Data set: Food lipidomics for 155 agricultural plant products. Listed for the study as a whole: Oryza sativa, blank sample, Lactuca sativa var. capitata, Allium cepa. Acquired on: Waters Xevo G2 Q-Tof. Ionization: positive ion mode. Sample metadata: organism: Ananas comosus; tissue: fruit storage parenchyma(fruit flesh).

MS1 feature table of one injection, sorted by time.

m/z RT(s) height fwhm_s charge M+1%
129.097 21 4.6e2 2 - -
133.102 21 4.2e2 6 - -
922.332 21 4.1e2 4 - -
207.158 21 4.1e2 4 - -
251.071 21 3.9e2 2 - -
901.219 21 3.2e2 1 - -
175.112 21 3.1e2 1 - -
163.076 22 9.0e2 10 - -
233.154 22 6.3e2 3 - -
144.984 22 4.2e2 3 - -
203.131 22 3.6e2 2 - -
215.165 22 3.6e2 3 - -
111.090 22 3.1e2 1 - -
187.134 22 3.1e2 3 - -
165.089 22 7.3e2 7 - -
211.137 22 6.9e2 2 - -
397.223 22 4.6e2 2 - -
149.092 22 4.1e2 3 - -
156.134 22 3.9e2 2 - -
172.137 22 3.8e2 1 - -
227.126 22 3.1e2 2 - -
141.088 22 2.8e2 2 - -
886.257 22 7.0e2 2 - -
131.051 22 5.5e2 7 - -
157.050 22 4.1e2 2 - -
183.137 22 3.8e2 2 - -
255.157 22 3.6e2 1 - -
148.062 22 3.2e2 2 - -
219.172 22 9.7e2 2 - -
251.165 22 4.8e2 2 - -
215.143 22 4.2e2 2 - -
143.106 22 3.5e2 1 - -
223.165 22 2.9e2 3 - -
170.130 23 9.8e2 2 - -
217.052 23 4.8e2 2 - -
144.981 23 3.7e2 1 - -
253.142 23 2.7e2 3 - -
163.112 23 3.2e2 2 - -
181.122 23 5.8e2 1 - -
147.046 23 4.0e2 4 - -
147.041 23 3.7e2 3 - -
228.193 23 3.5e2 2 - -
229.143 24 7.2e2 3 - -
188.962 24 5.1e2 3 - -
201.166 24 5.0e2 7 - -
131.046 24 5.0e2 2 - -
195.141 24 3.4e2 2 - -
190.958 24 5.6e2 6 - -
167.105 24 4.8e2 1 - -
209.148 24 4.3e2 2 - -
205.148 25 6.1e2 1 - -
236.167 25 4.3e2 2 - -
217.159 25 3.8e2 1 - -
232.159 25 3.1e2 1 - -
734.358 25 3.4e2 6 - -
219.175 25 3.2e2 4 - -
161.058 25 2.9e2 2 - -
228.197 26 9.9e2 3 - -
199.173 26 3.7e2 2 - -
211.171 26 3.0e2 9 - -
177.056 26 7.5e2 2 - -
171.148 26 8.2e2 6 - -
195.131 26 5.7e2 1 - -
181.121 27 4.9e2 1 - -
122.070 27 3.1e2 4 - -
244.196 27 3.0e2 2 - -
163.073 27 2.9e2 2 - -
149.931 27 7.9e2 4 - -
215.127 27 4.6e2 2 - -
219.171 27 4.2e2 3 - -
229.139 27 3.0e2 1 - -
111.091 27 3.0e2 3 - -
197.002 28 6.5e2 5 - -
155.973 28 3.8e2 8 - -
255.164 28 5.4e2 1 - -
149.019 29 4.2e2 3 - -
170.125 29 3.8e2 3 - -
147.931 29 9.8e2 2 - -
149.933 29 8.1e2 2 - -
182.984 29 4.0e2 2 - -
199.170 30 4.0e2 2 - -
229.194 30 3.7e2 2 - -
161.060 30 2.7e2 4 - -
177.052 30 5.3e2 2 - -
144.984 31 6.5e2 2 - -
510.919 31 3.5e2 2 - -
255.153 31 2.9e2 5 - -
188.959 31 8.1e2 7 - -
255.160 31 4.0e2 5 - -
147.039 31 3.0e2 4 - -
149.023 32 6.3e2 1 - -
177.056 32 4.1e2 5 - -
182.988 32 3.4e2 4 - -
158.153 32 2.7e2 2 - -
146.982 32 4.5e2 3 - -
183.143 32 3.3e2 2 - -
173.162 32 2.7e2 2 - -
226.183 33 3.8e2 3 - -
158.157 33 2.6e2 5 - -
197.001 33 6.5e2 4 - -
